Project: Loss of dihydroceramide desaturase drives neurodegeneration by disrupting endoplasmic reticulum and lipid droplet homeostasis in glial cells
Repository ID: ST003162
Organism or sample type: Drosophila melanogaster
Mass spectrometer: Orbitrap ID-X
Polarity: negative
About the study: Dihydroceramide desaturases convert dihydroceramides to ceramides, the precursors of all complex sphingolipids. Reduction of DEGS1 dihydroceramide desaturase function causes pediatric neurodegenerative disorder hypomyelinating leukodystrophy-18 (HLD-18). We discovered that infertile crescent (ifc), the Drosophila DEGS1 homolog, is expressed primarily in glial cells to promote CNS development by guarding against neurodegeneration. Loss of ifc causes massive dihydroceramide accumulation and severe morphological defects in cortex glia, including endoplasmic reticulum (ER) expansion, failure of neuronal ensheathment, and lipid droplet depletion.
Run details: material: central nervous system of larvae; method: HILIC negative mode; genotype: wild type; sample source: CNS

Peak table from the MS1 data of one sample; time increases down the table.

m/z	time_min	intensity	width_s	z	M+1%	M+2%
104.035	9.37	2.0e3	19	-	-	-
85.004	9.37	1.9e3	21	-	-	-
91.030	9.40	2.3e4	27	-	-	-
142.051	9.40	5.8e3	111	-	-	-
130.051	9.40	4.8e3	12	-	-	-
135.945	9.40	4.5e3	12	-	-	-
176.961	9.40	3.5e3	33	-	-	-
170.997	9.40	3.3e3	10	-	-	-
142.041	9.40	3.1e3	31	-	-	-
110.025	9.40	3.1e3	15	-	-	-
86.025	9.40	3.0e3	27	-	-	-
100.040	9.40	3.0e3	15	-	-	-
141.030	9.40	2.9e3	17	-	-	-
98.967	9.40	2.6e3	13	-	-	-
196.926	9.40	2.0e3	19	-	-	-
162.067	9.40	1.9e3	12	-	-	-
130.087	9.43	2.2e4	102	-	-	-
68.014	9.43	1.4e4	155	-	-	-
116.072	9.43	9.6e3	349	-	-	-
78.959	9.43	9.1e3	12	-	-	-
526.886	9.43	7.7e3	29	-	-	-
132.020	9.43	6.1e3	171	-	-	-
125.900	9.43	6.1e3	48	-	-	-
548.865	9.43	5.9e3	13	-	-	-
107.025	9.43	5.5e3	48	-	-	-
157.123	9.43	4.4e3	17	-	-	-
137.035	9.43	3.7e3	13	-	-	-
216.934	9.43	3.4e3	48	-	-	-
162.982	9.43	3.2e3	10	-	-	-
85.029	9.43	2.8e3	17	-	-	-
394.872	9.43	2.8e3	40	-	-	-
139.051	9.43	2.7e3	52	-	-	-
112.040	9.43	2.7e3	15	-	-	-
143.036	9.43	2.6e3	12	-	-	-
194.868	9.43	2.4e3	15	-	-	-
143.071	9.43	2.1e3	83	-	-	-
151.051	9.43	1.9e3	27	-	-	-
137.940	9.43	1.8e3	34	-	-	-
118.041	9.46	3.1e3	19	-	-	-
156.941	9.46	2.6e3	52	-	-	-
132.057	9.46	2.3e3	13	-	-	-
160.015	9.46	2.1e3	56	-	-	-
327.844	9.46	1.9e3	29	-	-	-
130.931	9.46	1.9e3	38	-	-	-
570.850	9.49	3.1e3	19	-	-	-
127.897	9.49	1.7e3	25	-	-	-
78.959	9.53	8.7e3	13	-	-	-
114.936	9.53	7.3e3	17	-	-	-
137.036	9.53	3.9e3	17	-	-	-
170.997	9.53	3.1e3	13	-	-	-
110.036	9.53	1.8e3	48	-	-	-
209.009	9.53	1.8e3	13	-	-	-
94.013	9.56	4.9e3	107	-	-	-
157.123	9.56	4.6e3	29	-	-	-
107.934	9.56	4.5e3	59	-	-	-
124.040	9.56	3.8e3	19	-	-	-
106.041	9.56	3.7e3	21	-	-	-
272.934	9.56	3.6e3	67	-	-	-
175.960	9.56	3.4e3	27	-	-	-
129.039	9.56	2.1e3	42	-	-	-
113.024	9.56	1.9e3	40	-	-	-
214.933	9.56	1.8e3	36	-	-	-
121.029	9.59	7.5e3	307	-	-	-
326.845	9.59	6.6e3	44	-	-	-
93.019	9.59	4.7e3	54	-	-	-
125.900	9.59	4.7e3	13	-	-	-
176.961	9.59	3.9e3	21	-	-	-
116.934	9.59	2.7e3	25	-	-	-
99.926	9.59	2.6e3	13	-	-	-
131.035	9.59	2.6e3	44	-	-	-
187.097	9.59	2.5e3	56	-	-	-
122.036	9.59	2.2e3	21	-	-	-
127.015	9.59	2.1e3	19	-	-	-
158.082	9.59	2.0e3	13	-	-	-
117.046	9.59	1.9e3	10	-	-	-
133.014	9.59	1.7e3	48	-	-	-
207.015	9.59	1.7e3	35	-	-	-
135.945	9.62	4.8e3	15	-	-	-
102.056	9.62	3.8e3	17	-	-	-
570.850	9.62	2.9e3	8	-	-	-
107.050	9.62	2.8e3	12	-	-	-
94.990	9.62	2.7e3	42	-	-	-
162.982	9.62	2.7e3	10	-	-	-
115.051	9.62	2.5e3	27	-	-	-
146.025	9.62	2.1e3	36	-	-	-
325.848	9.62	1.8e3	42	-	-	-
115.040	9.65	2.5e3	12	-	-	-
137.940	9.65	2.2e3	27	-	-	-
724.834	9.65	1.8e3	25	-	-	-
74.025	9.69	2.3e4	33	-	-	-
76.970	9.69	3.6e3	10	-	-	-
127.051	9.69	3.3e3	23	-	-	-
122.036	9.69	1.9e3	25	-	-	-
157.052	9.72	1.1e4	61	-	-	-
159.031	9.72	3.7e3	36	-	-	-
158.950	9.72	3.0e3	25	-	-	-
158.036	9.72	2.8e3	19	-	-	-
73.029	9.72	2.1e3	21	-	-	-
350.913	9.72	2.1e3	21	-	-	-
95.980	9.75	5.4e3	46	-	-	-
327.346	9.75	2.1e3	42	-	-	-
125.024	9.75	2.0e3	69	-	-	-
83.025	9.78	2.4e4	21	-	-	-
194.906	9.78	8.2e3	40	-	-	-
112.040	9.78	3.3e3	17	-	-	-
129.056	9.78	3.1e3	27	-	-	-
103.015	9.78	2.8e3	29	-	-	-
87.045	9.78	2.8e3	12	-	-	-
154.947	9.78	2.8e3	8	-	-	-
81.046	9.78	2.7e3	50	-	-	-
120.057	9.78	2.5e3	8	-	-	-
107.050	9.78	2.4e3	27	-	-	-
117.929	9.78	2.3e3	19	-	-	-
151.051	9.78	1.9e3	87	-	-	-
91.030	9.81	2.2e4	13	-	-	-
548.868	9.81	8.4e3	42	-	-	-
138.031	9.81	4.5e3	15	-	-	-
100.040	9.81	3.6e3	44	-	-	-
108.020	9.81	3.2e3	40	-	-	-
144.057	9.81	3.2e3	21	-	-	-
122.025	9.81	2.6e3	33	-	-	-
130.931	9.81	1.7e3	12	-	-	-
234.924	9.85	2.1e4	108	-	-	-
372.903	9.85	1.6e4	104	-	-	-
97.040	9.85	5.7e3	19	-	-	-
144.975	9.85	5.1e3	25	-	-	-
372.890	9.85	5.0e3	106	-	-	-
158.950	9.85	3.6e3	27	-	-	-
171.103	9.85	3.5e3	73	-	-	-
274.882	9.85	3.4e3	42	-	-	-
392.877	9.85	3.2e3	77	-	-	-
85.029	9.85	2.9e3	17	-	-	-
215.937	9.85	2.7e3	135	-	-	-
143.035	9.85	2.5e3	71	-	-	-
123.056	9.85	2.4e3	13	-	-	-
171.139	9.85	2.3e3	73	-	-	-
143.108	9.85	2.2e3	40	-	-	-
162.067	9.85	1.9e3	40	-	-	-
99.045	9.85	1.8e3	36	-	-	-
78.959	9.88	7.8e3	13	-	-	-
102.056	9.88	4.5e3	85	-	-	-
137.035	9.88	3.7e3	15	-	-	-
138.935	9.88	3.1e3	35	-	-	-
155.046	9.88	3.0e3	29	-	-	-
141.030	9.88	3.0e3	27	-	-	-
252.934	9.88	2.9e3	94	-	-	-
120.057	9.88	2.8e3	12	-	-	-
132.057	9.88	2.4e3	15	-	-	-
272.925	9.88	2.3e3	10	-	-	-
114.936	9.91	6.7e3	27	-	-	-
109.041	9.91	4.9e3	164	-	-	-
133.041	9.91	3.5e3	15	-	-	-
118.041	9.91	3.1e3	33	-	-	-
112.040	9.91	2.8e3	8	-	-	-
108.045	9.91	2.0e3	21	-	-	-
76.970	9.94	3.5e3	13	-	-	-
98.025	10.01	2.3e4	56	-	-	-
136.040	10.01	3.8e3	46	-	-	-
94.990	10.01	2.9e3	54	-	-	-
214.937	10.04	2.1e4	175	-	-	-
113.036	10.04	1.8e4	140	1	4	-
196.976	10.04	4.1e3	12	-	-	-
112.004	10.04	3.1e3	21	-	-	-
87.045	10.04	3.0e3	27	-	-	-
142.041	10.04	2.9e3	23	-	-	-
158.036	10.04	2.7e3	13	-	-	-
115.051	10.04	2.7e3	27	-	-	-
155.046	10.04	2.4e3	10	-	-	-
99.926	10.04	2.3e3	13	-	-	-
157.087	10.04	2.1e3	23	-	-	-
117.046	10.04	1.7e3	15	-	-	-
157.123	10.07	4.6e3	12	-	-	-
175.960	10.07	3.5e3	19	-	-	-
164.072	10.07	3.3e3	27	-	-	-
336.845	10.07	2.9e3	35	-	-	-
171.103	10.07	2.9e3	13	-	-	-
167.036	10.07	2.4e3	106	-	-	-
162.031	10.07	2.4e3	37	-	-	-
73.029	10.07	2.2e3	23	-	-	-
74.994	10.10	2.7e3	13	-	-	-
144.020	10.10	2.5e3	15	-	-	-
143.108	10.10	2.2e3	46	-	-	-
83.025	10.13	2.4e4	8	-	-	-
78.959	10.13	6.3e3	12	-	-	-
107.025	10.13	5.1e3	52	-	-	-
129.019	10.13	3.7e3	15	-	-	-
127.051	10.13	3.4e3	17	-	-	-
76.970	10.13	3.3e3	19	-	-	-
129.056	10.13	3.2e3	21	-	-	-
105.046	10.13	3.1e3	33	-	-	-
327.840	10.17	8.0e3	27	2	26	-
173.495	10.17	4.4e3	19	-	-	-
86.025	10.17	3.1e3	17	-	-	-
94.991	10.17	2.9e3	10	-	-	-
120.057	10.17	2.9e3	21	-	-	-
94.030	10.17	2.8e3	42	-	-	-
113.024	10.17	2.1e3	52	-	-	-
129.039	10.17	2.0e3	40	-	-	-
122.036	10.17	1.9e3	13	-	-	-
144.030	10.17	1.9e3	77	-	-	-
255.229	10.20	9.7e3	8	-	-	-
114.936	10.20	6.8e3	35	-	-	-
144.975	10.20	4.7e3	25	-	-	-
570.850	10.20	4.0e3	44	-	-	-
136.051	10.20	3.3e3	46	-	-	-
200.953	10.20	3.0e3	71	-	-	-
138.935	10.20	2.7e3	17	-	-	-
132.056	10.20	2.3e3	12	-	-	-
122.025	10.20	2.2e3	13	-	-	-
572.812	10.20	1.8e3	10	-	-	-
100.004	10.20	1.7e3	31	-	-	-
134.047	10.23	1.0e4	23	-	-	-
99.019	10.23	9.5e3	42	-	-	-
125.900	10.23	5.5e3	46	-	-	-
125.036	10.23	3.3e3	19	-	-	-
115.040	10.23	2.8e3	40	-	-	-
170.997	10.23	2.8e3	25	-	-	-
127.897	10.23	2.2e3	15	-	-	-
130.931	10.23	2.0e3	33	-	-	-
101.036	10.23	1.7e3	15	-	-	-
98.025	10.26	2.3e4	19	-	-	-
106.041	10.26	4.0e3	40	-	-	-
112.004	10.26	2.9e3	17	-	-	-
142.041	10.26	2.8e3	12	-	-	-
98.967	10.26	2.6e3	13	-	-	-
127.015	10.26	1.9e3	21	-	-	-
147.030	10.26	1.9e3	13	-	-	-
166.957	10.26	1.8e3	25	-	-	-
124.040	10.29	3.9e3	13	-	-	-
135.945	10.29	3.3e3	17	-	-	-
154.026	10.29	2.7e3	25	-	-	-
157.052	10.33	1.1e4	10	1	10	-
255.229	10.33	8.7e3	8	-	-	-
116.025	10.33	5.1e3	135	-	-	-
141.030	10.33	3.3e3	15	-	-	-
164.072	10.33	3.2e3	33	-	-	-
162.982	10.33	2.9e3	52	-	-	-
93.035	10.33	2.9e3	15	-	-	-
394.872	10.33	2.8e3	83	-	-	-
108.020	10.33	2.8e3	12	-	-	-
138.935	10.33	2.6e3	21	-	-	-
205.832	10.33	2.0e3	29	-	-	-
122.025	10.33	2.0e3	8	-	-	-
138.031	10.36	4.8e3	35	-	-	-
137.035	10.36	4.2e3	19	-	-	-
125.036	10.36	3.5e3	19	-	-	-
85.029	10.36	3.0e3	25	-	-	-
136.040	10.36	3.0e3	19	-	-	-
129.055	10.36	2.9e3	8	-	-	-
154.942	10.36	2.9e3	63	-	-	-
144.057	10.36	2.8e3	31	-	-	-
214.833	10.36	2.4e3	33	-	-	-
107.050	10.36	2.3e3	29	-	-	-
160.015	10.36	1.8e3	58	-	-	-
156.057	10.36	1.8e3	29	-	-	-
91.030	10.39	2.1e4	31	-	-	-
548.868	10.39	9.2e3	46	-	-	-
526.886	10.39	8.9e3	85	-	-	-
93.000	10.39	6.7e3	40	1	13	-
142.051	10.39	5.2e3	39	-	-	-
130.051	10.39	4.7e3	73	-	-	-
159.031	10.39	4.1e3	19	-	-	-
133.041	10.39	4.0e3	31	-	-	-
142.041	10.39	3.5e3	27	-	-	-
127.051	10.39	3.3e3	29	-	-	-
129.019	10.39	3.1e3	37	-	-	-
139.051	10.39	3.0e3	15	-	-	-
74.993	10.39	3.0e3	17	-	-	-
111.056	10.39	3.0e3	19	-	-	-
162.031	10.39	2.3e3	10	-	-	-
81.046	10.39	2.2e3	33	-	-	-
160.025	10.39	2.1e3	17	-	-	-
132.056	10.39	2.0e3	12	-	-	-
196.936	10.42	4.4e3	40	-	-	-
86.025	10.42	3.2e3	23	-	-	-
317.861	10.42	2.9e3	46	-	-	-
131.035	10.42	2.6e3	27	-	-	-
150.056	10.42	2.0e3	54	-	-	-
146.025	10.42	1.7e3	12	-	-	-
526.887	10.46	6.8e3	14	-	-	-
93.019	10.46	4.3e3	64	-	-	-
148.052	10.46	3.3e3	110	-	-	-
115.040	10.46	2.5e3	10	-	-	-
122.025	10.46	2.5e3	19	-	-	-
103.015	10.46	2.4e3	25	-	-	-
154.026	10.46	2.2e3	10	-	-	-
238.887	10.46	2.2e3	10	-	-	-
118.942	10.49	4.1e3	10	-	-	-
124.040	10.49	2.9e3	8	-	-	-
120.057	10.49	2.9e3	14	-	-	-
158.036	10.49	2.6e3	15	-	-	-
184.986	10.49	1.7e3	31	-	-	-
108.020	10.52	3.2e3	19	-	-	-
155.046	10.52	2.4e3	10	-	-	-
132.057	10.52	2.4e3	27	-	-	-
90.010	10.55	1.8e4	133	-	-	-
135.945	10.55	7.8e3	25	-	-	-
90.009	10.55	4.3e3	131	-	-	-
141.030	10.55	3.8e3	10	-	-	-
93.008	10.55	2.9e3	14	-	-	-
139.051	10.55	2.4e3	21	-	-	-
103.040	10.58	5.3e3	21	-	-	-
147.030	10.58	2.7e3	21	-	-	-
103.015	10.58	2.7e3	8	-	-	-
123.020	10.58	2.0e3	64	-	-	-
157.123	10.62	4.2e3	10	-	-	-
94.013	10.62	4.1e3	12	-	-	-
94.030	10.62	3.0e3	25	-	-	-
107.050	10.62	2.8e3	15	-	-	-
154.026	10.62	2.5e3	35	-	-	-
162.067	10.62	2.1e3	19	-	-	-
82.041	10.62	1.8e3	21	-	-	-
74.025	10.65	2.5e4	64	-	-	-
98.025	10.65	2.3e4	52	-	-	-
255.229	10.65	8.7e3	17	-	-	-
88.004	10.65	4.7e3	96	-	-	-
136.052	10.65	4.0e3	45	-	-	-
175.960	10.65	3.9e3	74	-	-	-
158.036	10.65	3.7e3	58	-	-	-
133.041	10.65	3.7e3	19	-	-	-
162.031	10.65	3.3e3	19	-	-	-
570.850	10.65	3.3e3	27	-	-	-
93.035	10.65	3.2e3	15	-	-	-
137.940	10.65	2.9e3	17	-	-	-
153.030	10.65	2.3e3	41	-	-	-
105.046	10.65	2.2e3	12	-	-	-
199.170	10.65	2.2e3	93	-	-	-
155.036	10.65	2.1e3	17	-	-	-
73.029	10.65	2.1e3	21	-	-	-
724.833	10.65	1.8e3	71	-	-	-
169.098	10.65	1.8e3	70	-	-	-
141.021	10.68	1.2e4	315	-	-	-
144.975	10.68	5.8e3	41	-	-	-
106.041	10.68	4.6e3	29	-	-	-
125.036	10.68	4.4e3	14	-	-	-
138.031	10.68	4.3e3	15	-	-	-
111.056	10.68	3.4e3	12	-	-	-
144.020	10.68	3.4e3	23	-	-	-
85.029	10.68	2.9e3	10	-	-	-
115.040	10.68	2.7e3	17	-	-	-
122.036	10.68	2.2e3	29	-	-	-
110.036	10.68	2.1e3	29	-	-	-
171.031	10.68	1.9e3	71	-	-	-
133.014	10.68	1.9e3	35	-	-	-
548.869	10.71	5.8e3	21	-	-	-
194.906	10.71	5.6e3	15	-	-	-
116.927	10.71	4.4e3	15	-	-	-
87.045	10.71	3.1e3	19	-	-	-
117.929	10.71	1.9e3	15	-	-	-
146.036	10.71	1.9e3	14	-	-	-
76.970	10.74	3.8e3	31	-	-	-
158.950	10.74	2.7e3	8	-	-	-
93.008	10.78	2.5e4	8	-	-	-
570.850	10.78	3.4e3	10	-	-	-
141.030	10.78	3.0e3	12	-	-	-
173.103	10.81	1.0e4	8	-	-	-
78.959	10.81	6.4e3	21	-	-	-
142.051	10.81	4.5e3	12	-	-	-
123.056	10.81	2.6e3	10	-	-	-
129.030	10.81	1.7e3	17	-	-	-
98.967	10.84	2.7e3	12	-	-	-
122.025	10.84	2.4e3	15	-	-	-
94.993	10.84	2.3e3	23	-	-	-
122.036	10.84	2.1e3	12	-	-	-
138.935	10.84	2.0e3	10	-	-	-
91.030	10.87	2.2e4	29	-	-	-
131.081	10.87	5.7e3	8	1	16	-
176.961	10.87	3.8e3	29	-	-	-
111.056	10.87	3.3e3	13	-	-	-
112.004	10.87	3.1e3	27	-	-	-
127.051	10.87	3.0e3	12	-	-	-
136.040	10.87	3.0e3	33	-	-	-
171.103	10.87	2.9e3	27	-	-	-
129.056	10.87	2.8e3	13	-	-	-
111.020	10.91	6.0e3	77	-	-	-
157.123	10.91	4.5e3	15	-	-	-
76.970	10.91	4.3e3	15	-	-	-
147.030	10.91	3.0e3	31	-	-	-
158.950	10.91	2.7e3	8	-	-	-
700.995	10.91	2.5e3	15	-	-	-
157.087	10.91	2.2e3	21	-	-	-
187.097	10.91	2.0e3	21	-	-	-
86.975	10.94	1.4e4	261	-	-	-
131.081	10.94	1.1e4	10	1	8	-
125.900	10.94	6.2e3	60	-	-	-
138.031	10.94	4.9e3	31	-	-	-
162.031	10.94	4.1e3	35	-	-	-
74.994	10.94	3.7e3	29	-	-	-
139.051	10.94	3.4e3	21	-	-	-
144.020	10.94	3.2e3	23	-	-	-
129.019	10.94	2.6e3	12	-	-	-
173.047	10.94	1.8e3	27	-	-	-
126.903	10.97	8.0e3	31	-	-	-
525.033	10.97	7.1e3	14	-	-	-
103.040	10.97	5.4e3	25	-	-	-
178.060	10.97	5.0e3	14	-	-	-
371.050	10.97	4.9e3	15	-	-	-
156.078	10.97	4.3e3	10	-	-	-
195.086	10.97	4.3e3	14	-	-	-
171.068	10.97	3.9e3	64	-	-	-
